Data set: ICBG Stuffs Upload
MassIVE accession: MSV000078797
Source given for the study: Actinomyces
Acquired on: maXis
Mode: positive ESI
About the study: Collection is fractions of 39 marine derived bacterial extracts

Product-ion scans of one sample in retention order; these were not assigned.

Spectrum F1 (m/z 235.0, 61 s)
m/e	int
198.9	100
216.9	97
234.9	73
200.9	55
180.9	53
194.0	48
212.9	46
199.9	42
191.9	42
168.4	40
207.0	38
220.9	38
168.9	37
63.7	37
196.9	37
51.1	36
154.7	35
160.9	35
177.0	35
187.9	35
123.4	34
176.9	34
106.0	33
134.9	33
205.0	33
125.4	32
72.2	32
135.9	32

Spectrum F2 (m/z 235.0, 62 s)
m/e	int
235.0	100
178.9	62
186.9	48
200.9	40
216.9	40
198.9	30
134.9	28
146.9	27
213.9	24
181.9	24
182.1	24
182.9	23
231.9	23
125.9	23
202.5	23
174.4	22
177.0	21
123.0	21
191.9	21
214.9	21
208.9	20
49.5	20
201.9	19
203.7	19
217.9	19
89.0	18
187.9	18
202.9	18

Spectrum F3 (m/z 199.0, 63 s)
m/e	int
175.0	100
139.0	88
121.0	68
157.0	63
159.0	56
116.9	51
122.9	49
158.0	43
177.0	43
141.0	41
193.0	38
176.0	37
159.0	31
195.0	31
175.2	22
64.0	22
140.0	22
125.9	21
134.9	21
176.0	21
165.7	20
189.0	20
67.9	20
148.9	20
156.2	20
171.0	19
67.6	18
194.9	18

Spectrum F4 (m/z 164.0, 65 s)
m/e	int
125.0	100
134.0	60
107.0	56
143.0	53
134.9	36
134.5	33
135.3	30
53.7	28
155.0	28
98.0	27
116.0	26
127.9	26
102.0	25
105.9	25
129.0	25
138.9	25
79.7	23
153.0	23
117.9	22
135.0	22
71.4	18
109.1	11
143.9	11
119.1	9
131.8	8
118.9	4

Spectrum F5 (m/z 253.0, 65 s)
m/e	int
235.0	100
198.9	72
195.4	18
236.0	18
216.9	17
252.9	17
180.9	16
175.0	16
194.9	15
217.9	14
199.9	14
208.9	14
80.5	13
160.0	13
199.9	13
200.9	13
162.9	12
193.4	12
235.0	12
132.9	11
139.0	11
197.9	11
212.9	11
143.0	11
154.9	11
115.0	11
157.0	11
202.4	11

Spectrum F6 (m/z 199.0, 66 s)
m/e	int
157.0	100
175.0	85
139.0	63
121.0	63
134.9	55
195.0	35
122.9	31
141.0	27
107.0	23
61.1	21
159.0	21
164.0	21
177.0	19
50.4	18
116.9	18
60.7	18
102.3	18
130.0	18
148.0	18
154.9	18
120.9	17
177.0	17
119.0	17
130.1	17
142.0	17
158.0	17
164.2	17
193.0	17

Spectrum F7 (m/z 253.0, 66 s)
m/e	int
198.9	100
216.9	83
235.0	75
180.9	41
235.9	30
199.9	27
230.9	25
141.2	22
252.9	21
208.9	19
113.4	19
173.5	19
253.0	18
217.9	18
175.0	17
218.9	17
79.1	17
175.0	17
213.9	17
249.0	17
193.9	16
199.0	16
63.9	16
126.0	16
152.4	16
137.0	16
200.9	14
203.9	14

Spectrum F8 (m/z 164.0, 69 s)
m/e	int
134.0	100
116.0	46
153.0	38
99.0	31
137.0	29
155.0	29
114.5	26
154.9	26
127.9	25
145.4	25
135.5	24
116.5	24
117.0	24
101.0	23
143.0	23
88.9	21
118.9	20
134.9	20
117.9	20
143.5	20
98.0	20
146.5	20
156.5	20
73.8	19
124.1	19
156.9	19
57.8	18
140.1	18

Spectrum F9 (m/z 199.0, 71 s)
m/e	int
139.0	100
175.0	63
157.0	49
122.9	41
134.9	40
116.9	38
159.0	33
131.9	30
177.0	30
176.0	29
114.4	28
121.0	27
50.2	26
63.0	26
139.9	26
54.6	25
158.0	25
78.1	24
135.0	24
124.0	23
153.0	23
48.4	22
55.1	22
70.0	22
121.0	22
141.0	22
167.0	22
107.9	21

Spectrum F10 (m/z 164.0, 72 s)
m/e	int
134.0	100
107.0	68
143.0	66
116.9	58
125.0	56
134.9	50
154.0	41
135.0	38
153.0	37
126.5	35
116.5	32
134.5	32
157.0	30
127.9	30
92.8	29
117.9	29
125.0	28
136.9	28
98.0	28
148.9	28
89.0	26
139.0	25
116.0	24
158.0	19
135.9	15
118.9	10
136.2	10

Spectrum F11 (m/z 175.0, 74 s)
m/e	int
139.0	100
134.0	54
157.0	47
107.0	44
136.2	37
90.9	32
175.0	32
103.3	31
129.0	31
66.0	30
116.0	28
140.9	27
143.0	27
147.0	27
158.0	27
136.9	25
140.0	25
117.0	24
164.0	24
98.7	23
151.0	22
125.0	21
54.8	20
127.0	19
134.5	19
141.0	19
135.9	19
50.7	16

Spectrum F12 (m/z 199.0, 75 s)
m/e	int
175.0	100
157.0	71
139.0	69
121.0	34
159.0	33
134.9	33
120.9	29
129.0	29
58.9	27
116.9	26
63.8	25
141.0	25
177.0	25
156.9	25
158.0	25
102.0	24
123.0	22
140.0	22
153.0	22
153.1	21
148.9	20
46.0	19
105.0	19
56.8	19
107.6	19
62.2	18
104.9	18
167.0	18

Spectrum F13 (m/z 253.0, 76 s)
m/e	int
235.0	100
198.9	68
216.9	41
199.9	31
253.0	29
217.9	23
235.0	22
237.0	20
191.7	16
229.9	16
168.9	16
231.4	15
146.5	14
166.9	14
185.9	14
210.9	14
222.5	14
191.9	13
96.1	13
167.9	12
234.8	12
211.5	12
212.4	12
215.9	12
92.9	12
203.9	12
184.2	11
79.8	11

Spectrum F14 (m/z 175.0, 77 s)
m/e	int
175.0	100
138.9	50
134.9	47
157.0	46
135.0	39
159.0	39
141.0	36
116.0	29
120.9	29
140.0	28
67.8	27
134.0	26
122.9	25
96.5	24
75.7	22
88.9	22
153.0	22
122.0	21
153.0	20
91.6	19
135.0	19
107.0	19
139.0	19
69.3	17
90.2	17
120.9	17
140.9	17
116.9	16

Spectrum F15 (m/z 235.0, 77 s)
m/e	int
235.0	100
216.9	50
200.9	46
198.9	34
98.0	34
184.9	33
191.9	32
139.0	31
204.4	29
164.9	28
167.9	28
165.4	27
185.5	27
217.0	24
169.0	24
90.2	23
121.7	23
198.9	23
160.9	22
180.9	22
130.3	22
165.9	22
196.9	22
130.6	20
193.9	20
167.0	19
168.9	19
218.9	19

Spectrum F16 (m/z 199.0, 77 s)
m/e	int
175.0	100
139.0	97
159.0	69
121.0	65
141.0	60
141.0	51
157.0	42
139.9	39
150.9	30
177.0	29
182.9	29
132.0	28
107.0	28
70.7	27
141.2	25
174.0	25
52.2	24
168.9	24
116.9	24
160.0	24
52.0	23
159.3	23
122.9	22
146.8	22
105.6	22
123.9	21
193.0	21
124.0	20

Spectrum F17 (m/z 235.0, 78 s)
m/e	int
234.9	100
216.9	80
168.9	76
198.9	62
203.9	46
192.9	46
195.9	44
134.9	43
208.9	40
176.2	39
162.0	38
122.0	37
141.6	37
201.9	36
72.0	35
132.9	35
46.8	35
178.9	35
96.1	34
200.9	34
233.0	34
138.9	33
55.9	30
159.0	30
52.0	29
53.6	29
76.5	29
171.0	29

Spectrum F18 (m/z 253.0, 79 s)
m/e	int
235.0	100
198.9	87
216.9	67
180.9	58
200.9	50
252.9	40
72.7	35
231.4	31
157.5	30
152.5	28
208.9	27
168.0	27
238.9	26
249.9	26
94.4	25
236.0	25
250.9	24
217.9	24
203.9	22
203.9	22
234.0	22
165.9	21
181.9	21
234.8	21
53.4	20
128.9	20
143.0	20
195.9	20

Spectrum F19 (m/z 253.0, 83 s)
m/e	int
235.0	100
198.9	93
253.0	58
216.9	57
180.9	48
199.9	36
212.9	32
218.9	31
208.9	29
219.0	25
153.1	24
95.9	24
186.9	24
217.9	23
209.4	22
183.9	22
116.1	21
148.9	21
160.9	21
181.9	20
236.9	20
139.0	19
136.8	19
159.9	19
185.9	19
199.9	19
220.9	19
198.8	18

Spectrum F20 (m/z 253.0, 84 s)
m/e	int
234.9	100
198.9	56
216.9	28
237.0	19
217.9	17
235.9	15
179.9	15
218.9	14
109.3	14
223.1	14
161.6	13
201.6	13
199.9	13
201.4	13
164.0	12
204.9	12
208.2	12
215.9	12
197.9	11
55.2	11
175.0	11
110.8	11
134.3	11
140.9	11
181.9	11
201.0	11
134.6	11
167.9	11

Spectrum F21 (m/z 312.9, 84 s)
m/e	int
276.9	100
258.9	76
294.9	71
241.9	41
299.9	38
177.9	35
224.0	35
235.9	35
249.9	33
223.4	31
227.9	30
232.9	29
72.7	29
222.1	29
312.9	29
254.0	28
255.4	28
140.9	25
286.9	25
117.7	25
214.9	25
224.9	25
246.9	25
278.9	24
194.9	24
259.9	24
267.1	23
258.9	22

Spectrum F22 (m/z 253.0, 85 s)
m/e	int
235.0	100
198.9	82
216.9	34
200.9	32
155.9	25
199.0	25
200.0	21
221.0	20
173.0	19
218.9	19
235.9	19
78.4	19
179.4	19
128.5	19
160.9	19
154.8	17
176.9	17
195.9	17
61.3	17
216.6	17
50.8	17
152.2	17
236.0	17
108.2	16
115.1	16
121.0	16
204.9	16
93.2	16

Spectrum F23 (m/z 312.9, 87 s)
m/e	int
258.9	100
276.9	63
294.9	54
243.9	46
266.9	38
215.9	29
223.9	28
233.9	28
240.9	27
268.9	27
269.9	27
296.9	27
274.9	26
312.9	26
151.4	25
206.9	25
275.9	25
260.9	24
195.7	23
214.9	23
170.5	23
191.9	22
259.9	22
235.9	21
269.9	21
248.9	21
207.9	20
297.8	20

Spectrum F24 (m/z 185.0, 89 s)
m/e	int
107.0	100
143.0	72
134.9	63
116.0	51
134.0	50
98.0	49
157.0	48
135.0	48
125.0	34
136.9	33
146.0	33
159.0	30
106.8	28
134.5	27
173.5	27
180.0	26
126.0	26
134.5	26
139.9	26
144.0	26
173.0	26
121.0	25
116.5	24
118.0	23
136.0	22
167.0	22
174.0	22
90.0	21

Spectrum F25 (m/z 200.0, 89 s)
m/e	int
159.0	100
139.0	84
121.0	71
141.0	69
122.9	63
157.0	56
177.0	54
175.0	45
116.9	42
75.8	29
128.6	28
132.0	28
152.4	26
197.0	25
185.0	24
75.9	21
88.2	21
101.1	20
175.0	20
135.0	20
160.3	20
195.0	20
105.7	19
160.9	19
121.3	19
125.1	19
173.0	19
176.0	19

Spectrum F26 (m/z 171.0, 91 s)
m/e	int
116.9	100
125.0	47
134.5	34
117.9	33
134.0	33
153.0	33
134.9	31
143.0	30
116.0	29
116.5	29
137.0	28
91.0	27
74.7	27
125.5	25
141.0	25
171.0	23
45.4	22
60.4	17
57.5	14
135.0	10
135.7	10
159.2	8
119.0	5

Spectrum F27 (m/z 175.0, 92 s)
m/e	int
175.0	100
157.0	70
139.0	47
122.9	32
121.9	31
173.0	29
158.0	29
116.0	28
125.0	28
148.9	28
169.0	28
117.9	25
153.0	25
137.0	25
159.0	25
158.0	23
147.5	22
119.0	22
122.2	21
120.4	21
141.0	21
134.0	20
57.9	19
125.2	18
120.9	17
139.2	17
59.9	17
151.0	16

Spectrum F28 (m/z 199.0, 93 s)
m/e	int
157.0	100
139.0	67
141.0	50
175.0	37
149.7	34
122.9	31
180.0	30
116.9	27
55.6	26
124.0	25
55.1	25
177.0	25
87.3	23
158.0	22
160.9	22
94.0	21
107.6	21
114.0	21
191.9	20
51.7	20
121.0	20
195.0	19
134.9	19
159.0	19
110.1	18
153.0	18
174.9	18
45.1	18

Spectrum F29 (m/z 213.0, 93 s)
m/e	int
134.0	100
139.0	66
132.9	47
116.0	43
127.0	40
200.9	40
143.5	39
126.0	38
206.9	38
164.0	36
98.0	36
173.0	36
75.1	35
157.0	35
62.4	34
125.0	34
146.9	34
158.9	33
157.9	32
134.9	32
151.0	32
143.0	31
153.0	31
108.0	29
171.0	29
145.9	29
118.6	28
45.3	27

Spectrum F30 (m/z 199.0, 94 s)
m/e	int
157.0	100
175.0	79
122.9	50
139.0	45
141.0	40
159.0	38
116.9	34
120.9	31
117.0	28
98.5	27
132.0	26
173.9	26
118.9	25
121.0	25
176.0	24
74.6	23
119.5	23
153.0	23
163.5	23
198.9	22
115.0	21
136.9	20
160.0	20
162.5	20
134.9	19
119.0	18
45.0	18
177.0	18

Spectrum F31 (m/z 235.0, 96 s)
m/e	int
234.9	100
198.9	96
200.9	75
216.9	59
208.9	40
222.9	32
213.0	30
146.0	29
95.3	27
166.0	27
192.4	27
151.8	26
180.9	26
186.9	26
231.4	26
154.0	25
181.9	25
53.5	24
184.9	24
193.0	24
137.0	24
218.9	24
91.3	23
173.8	23
139.0	22
148.9	22
165.9	21
175.0	21

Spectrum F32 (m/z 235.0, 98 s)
m/e	int
216.9	100
234.9	84
198.9	79
168.9	49
123.0	47
180.9	44
200.9	41
172.9	41
76.9	34
219.9	32
120.9	30
155.1	30
186.9	30
208.9	30
65.2	29
139.4	29
182.9	28
205.9	28
185.0	27
212.9	27
57.2	26
157.0	26
204.9	26
165.9	25
187.9	25
199.9	25
153.4	24
70.7	24

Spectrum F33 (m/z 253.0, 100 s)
m/e	int
235.0	100
216.9	61
198.9	41
180.9	36
208.9	35
200.9	30
252.9	26
237.0	24
240.1	19
157.0	18
204.4	18
194.9	17
233.9	17
177.0	17
213.0	16
209.4	16
135.0	14
195.9	14
199.9	14
135.9	14
215.4	14
218.9	14
238.9	14
170.0	14
217.9	14
140.9	13
200.9	13
160.9	13

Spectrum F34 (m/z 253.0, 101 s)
m/e	int
234.9	100
198.9	86
235.9	81
216.9	46
134.9	27
199.9	27
168.9	21
197.4	21
77.3	20
212.9	20
148.9	19
217.9	19
119.2	19
236.9	19
221.9	19
233.0	19
210.1	18
230.9	18
253.0	18
50.2	18
72.5	18
174.6	18
169.0	17
217.9	17
109.5	16
105.0	16
208.4	16
208.9	16

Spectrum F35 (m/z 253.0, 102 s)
m/e	int
234.9	100
198.9	87
216.9	66
236.9	25
200.9	22
180.9	21
208.9	21
157.0	17
51.2	17
177.9	17
218.9	16
220.6	16
121.0	16
191.8	16
209.9	15
239.9	15
149.4	15
219.9	15
219.3	15
210.9	14
66.1	14
225.9	14
46.4	14
152.9	14
201.5	14
253.0	14
253.0	14
92.7	13

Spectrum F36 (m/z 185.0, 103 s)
m/e	int
134.0	100
116.0	75
89.0	55
125.0	52
125.5	50
107.0	45
171.0	43
176.9	30
139.0	29
155.0	28
114.2	27
143.0	26
100.9	25
127.9	25
173.0	25
134.9	24
159.0	24
145.0	23
105.0	22
153.0	22
128.7	22
116.9	21
122.9	21
175.0	21
176.0	21
157.0	21
98.0	20
117.0	19

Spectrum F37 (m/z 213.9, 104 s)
m/e	int
134.0	100
134.9	70
153.0	57
125.5	41
196.5	40
144.9	39
89.0	38
116.9	34
143.5	34
175.0	34
194.9	34
135.0	33
58.1	32
146.9	32
93.7	31
127.9	31
159.0	31
116.0	29
180.0	29
182.8	28
155.0	28
157.0	28
161.0	28
182.9	27
107.0	26
125.0	26
143.0	26
169.0	26

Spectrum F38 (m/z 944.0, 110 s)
m/e	int
944.0	100
655.7	32
720.7	27
667.2	25
823.6	17
876.6	15

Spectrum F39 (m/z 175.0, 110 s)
m/e	int
175.0	100
157.0	79
139.0	48
127.0	35
89.0	32
100.0	29
131.9	29
121.0	27
86.8	27
125.0	26
134.0	26
134.9	25
81.1	24
159.0	24
138.9	24
158.0	24
116.9	23
120.9	23
171.0	23
122.9	22
153.0	21
140.0	20
128.0	19
111.0	19
134.9	19
135.4	19
126.4	16
140.8	13

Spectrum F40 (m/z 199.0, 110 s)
m/e	int
175.0	100
139.0	78
157.0	48
123.0	45
121.0	44
176.0	29
119.2	29
134.1	28
67.4	28
71.7	26
141.0	26
107.0	26
125.0	26
159.0	26
195.0	26
135.0	25
137.9	25
122.1	25
148.0	24
75.7	23
177.0	22
131.0	22
119.0	22
134.9	22
121.0	21
74.7	20
158.0	20
199.0	19

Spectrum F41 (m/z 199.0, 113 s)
m/e	int
175.0	100
139.0	80
139.9	57
159.0	53
141.0	46
157.0	40
177.0	37
88.5	31
71.4	29
101.0	28
116.9	26
62.0	26
137.8	25
138.6	24
148.9	24
171.0	23
193.0	20
134.9	20
183.0	20
144.9	20
168.9	20
117.9	19
121.0	19
158.0	19
178.0	19
107.4	18
110.6	18
122.9	18

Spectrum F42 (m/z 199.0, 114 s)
m/e	int
157.0	100
175.0	100
139.0	83
159.0	58
141.0	53
122.9	35
134.9	32
177.0	29
174.5	27
176.0	26
121.0	23
96.2	21
107.0	21
116.9	21
143.0	21
187.9	20
92.2	20
161.0	20
189.0	20
132.0	19
158.0	19
83.3	19
74.0	18
144.9	18
154.0	18
158.5	18
180.9	18
90.5	18

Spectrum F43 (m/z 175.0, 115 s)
m/e	int
157.0	100
175.0	90
159.0	47
139.9	34
120.9	33
164.0	29
97.7	27
122.9	26
153.0	26
46.4	25
139.0	24
134.0	23
99.0	22
136.9	22
134.9	21
155.1	21
119.1	21
119.5	21
85.3	20
141.0	20
118.1	20
118.9	20
140.9	20
141.0	20
154.0	20
108.0	19
171.0	18
69.2	18

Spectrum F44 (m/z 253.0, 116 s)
m/e	int
235.0	100
216.9	78
198.9	75
180.9	49
237.0	35
253.0	31
217.5	29
164.5	28
207.4	28
182.9	26
180.9	25
78.0	23
219.9	23
206.9	23
213.5	23
236.0	22
236.9	22
150.1	21
152.9	21
181.9	21
192.5	21
230.9	20
139.0	20
218.9	20
238.9	20
150.6	19
134.4	19
217.9	19

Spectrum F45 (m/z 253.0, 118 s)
m/e	int
234.9	100
198.9	48
236.9	30
253.0	23
208.9	23
216.9	22
180.9	22
217.9	15
200.9	13
161.9	12
203.9	12
199.9	12
235.0	11
93.0	10
202.1	10
231.9	10
159.0	10
198.9	10
225.4	10
94.3	9
139.0	9
199.4	9
200.9	9
236.0	9
163.0	9
119.9	9
187.9	9
168.9	8

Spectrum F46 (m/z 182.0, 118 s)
m/e	int
134.0	100
116.0	73
173.0	39
107.0	30
139.0	27
107.9	26
89.0	25
69.5	25
116.9	25
108.0	24
134.5	24
157.0	24
160.9	23
153.0	22
120.0	22
98.1	21
175.0	21
125.0	20
143.0	20
98.0	20
165.0	20
114.0	19
118.9	19
134.9	18
160.0	17
95.2	17
155.3	17
69.0	16

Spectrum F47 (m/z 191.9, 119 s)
m/e	int
134.9	100
175.0	51
61.1	50
152.9	48
116.9	43
132.9	43
157.0	42
140.0	41
107.0	39
152.3	28
150.1	26
151.2	23
150.7	17
149.8	13

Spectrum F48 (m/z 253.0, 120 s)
m/e	int
198.9	100
216.9	88
235.0	85
208.9	53
236.9	47
180.9	43
218.9	43
236.0	42
252.9	38
193.9	33
229.9	31
199.9	29
118.9	29
55.6	28
117.8	28
175.0	28
158.9	28
181.9	28
85.5	27
220.9	27
75.7	27
133.9	26
200.0	26
230.3	26
185.9	26
239.9	26
201.9	25
59.5	24

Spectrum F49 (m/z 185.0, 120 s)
m/e	int
134.0	100
125.0	61
143.0	54
153.0	49
98.0	47
107.0	40
134.9	39
175.0	32
68.0	29
127.9	29
157.0	27
86.7	26
88.0	25
118.0	25
173.0	25
143.5	25
123.0	24
139.7	24
144.0	24
51.2	23
89.0	23
135.0	23
138.9	23
101.0	23
136.5	22
116.0	22
134.5	22
113.0	21

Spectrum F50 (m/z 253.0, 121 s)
m/e	int
235.0	100
216.9	47
198.9	43
236.9	30
253.0	25
199.9	24
208.9	22
194.9	18
186.4	16
193.9	15
209.0	15
175.0	14
90.6	13
135.9	13
72.8	13
219.9	12
123.0	12
157.0	12
194.4	12
209.9	12
93.7	11
178.9	11
112.8	11
253.1	11
172.8	11
120.6	10
180.9	10
226.9	10

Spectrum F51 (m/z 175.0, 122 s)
m/e	int
175.0	100
139.0	70
157.0	56
120.9	43
107.0	41
80.6	33
146.9	33
134.0	32
164.0	31
166.9	31
103.9	29
122.9	29
143.0	29
134.5	28
135.1	27
140.9	26
169.0	26
132.0	25
158.0	25
139.0	25
142.9	24
157.5	24
139.9	23
140.0	23
56.5	22
141.0	22
67.1	20
137.1	18
